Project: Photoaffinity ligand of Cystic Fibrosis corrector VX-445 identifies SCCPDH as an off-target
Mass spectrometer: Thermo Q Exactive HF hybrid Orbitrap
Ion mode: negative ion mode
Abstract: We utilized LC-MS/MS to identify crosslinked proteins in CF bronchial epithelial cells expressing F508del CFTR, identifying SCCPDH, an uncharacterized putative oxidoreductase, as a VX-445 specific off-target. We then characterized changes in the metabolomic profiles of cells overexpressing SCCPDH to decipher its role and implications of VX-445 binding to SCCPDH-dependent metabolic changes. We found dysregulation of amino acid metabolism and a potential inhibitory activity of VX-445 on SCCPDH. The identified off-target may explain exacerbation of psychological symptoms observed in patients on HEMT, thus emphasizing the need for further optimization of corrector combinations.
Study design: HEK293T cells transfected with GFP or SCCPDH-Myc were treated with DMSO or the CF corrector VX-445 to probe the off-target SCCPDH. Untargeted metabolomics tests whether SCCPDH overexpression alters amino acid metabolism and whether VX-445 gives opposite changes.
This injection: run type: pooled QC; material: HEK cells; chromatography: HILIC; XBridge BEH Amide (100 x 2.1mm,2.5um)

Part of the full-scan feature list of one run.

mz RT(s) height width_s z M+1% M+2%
211.001 455 4.5e4 6 - - -
91.030 455 2.8e4 49 - - -
229.083 456 4.0e4 5 - - -
160.841 459 4.0e4 8 - - -
96.970 459 1.2e5 8 - - -
162.838 459 3.8e4 8 - - -
164.956 459 2.5e4 17 - - -
91.030 460 2.4e4 11 - - -
146.965 460 5.6e4 9 - - -
96.969 461 1.3e5 2 - - -
377.086 462 6.5e4 4 1 17 33
341.109 462 4.0e4 5 - - -
455.102 462 3.0e4 4 - - -
387.115 463 1.6e5 5 1 16 -
146.045 463 1.5e5 2 - - -
213.049 463 1.3e5 4 1 7 -
404.105 463 8.4e4 4 - - -
230.039 463 4.1e4 4 - - -
244.986 463 2.6e4 9 - - -
96.969 464 2.0e5 3 - - -
313.113 464 1.8e5 3 1 9 -
487.178 464 1.2e5 3 1 19 -
265.021 464 5.0e4 4 - - -
164.038 464 4.0e4 6 - - -
331.996 464 3.9e4 4 - - -
481.164 464 3.2e4 2 - - -
381.100 464 2.9e4 3 - - -
285.990 464 2.6e4 4 - - -
203.020 464 2.6e4 4 - - -
135.029 465 1.5e5 9 1 5 -
291.131 465 6.0e4 4 - - -
109.040 465 4.7e4 41 - - -
432.059 465 2.4e4 3 - - -
314.097 465 1.8e5 4 1 10 -
336.079 465 7.3e4 3 - - -
231.023 465 3.0e4 3 - - -
488.162 466 1.2e5 4 1 16 -
201.088 466 2.6e4 5 - - -
292.115 466 2.6e4 3 - - -
346.034 467 8.4e4 5 - - -
359.045 467 5.8e4 9 - - -
101.072 467 3.4e4 6 - - -
348.034 467 3.2e4 3 - - -
202.997 467 6.1e4 10 - - -
104.035 468 1.4e5 2 - - -
115.003 468 5.5e4 17 - - -
188.981 468 4.1e4 11 - - -
317.006 468 3.9e4 17 - - -
500.082 468 2.4e4 7 - - -
102.052 468 2.4e4 5 - - -
369.000 468 1.2e5 9 - - -
170.990 468 1.1e5 10 - - -
316.044 468 8.4e4 7 - - -
452.171 468 6.3e4 4 1 16 -
435.040 468 4.3e4 8 - - -
129.019 468 4.2e4 8 - - -
252.994 468 3.8e4 9 - - -
334.997 468 3.7e4 11 - - -
299.016 468 3.6e4 9 - - -
381.019 468 3.0e4 12 - - -
390.870 468 2.9e4 19 - - -
287.987 468 2.9e4 10 - - -
358.995 468 2.8e4 16 - - -
347.103 468 2.6e4 5 - - -
244.023 469 7.6e4 7 - - -
431.016 469 3.0e4 6 - - -
353.026 469 2.5e4 10 - - -
136.964 469 2.4e4 10 - - -
266.005 469 1.3e5 9 - - -
420.199 469 8.6e4 5 - - -
321.066 469 7.8e4 8 1 31 -
94.995 469 6.3e4 11 - - -
185.006 469 5.4e4 8 - - -
538.036 469 5.1e4 6 - - -
267.010 469 4.6e4 11 - - -
235.004 469 4.4e4 10 - - -
153.000 469 3.1e4 10 - - -
528.080 469 3.0e4 7 - - -
466.977 469 3.0e4 7 - - -
481.013 469 2.4e4 9 - - -
347.018 470 2.1e5 7 1 17 17
293.099 470 1.5e5 6 1 9 -
78.959 470 1.4e5 7 - - -
118.050 470 1.3e5 8 - - -
147.042 470 1.0e5 6 - - -
331.046 470 5.9e4 7 - - -
338.026 470 5.5e4 8 - - -
245.971 470 5.3e4 9 - - -
484.117 470 5.3e4 7 - - -
516.053 470 5.2e4 7 - - -
214.033 470 5.0e4 11 - - -
346.010 470 5.0e4 7 - - -
367.003 470 3.7e4 14 - - -
413.025 470 2.8e4 9 - - -
371.000 470 2.7e4 8 - - -
287.975 470 2.7e4 3 - - -
418.997 470 2.6e4 9 - - -
499.003 470 2.5e4 4 - - -
146.050 470 1.2e5 7 - - -
146.078 470 6.0e4 5 - - -
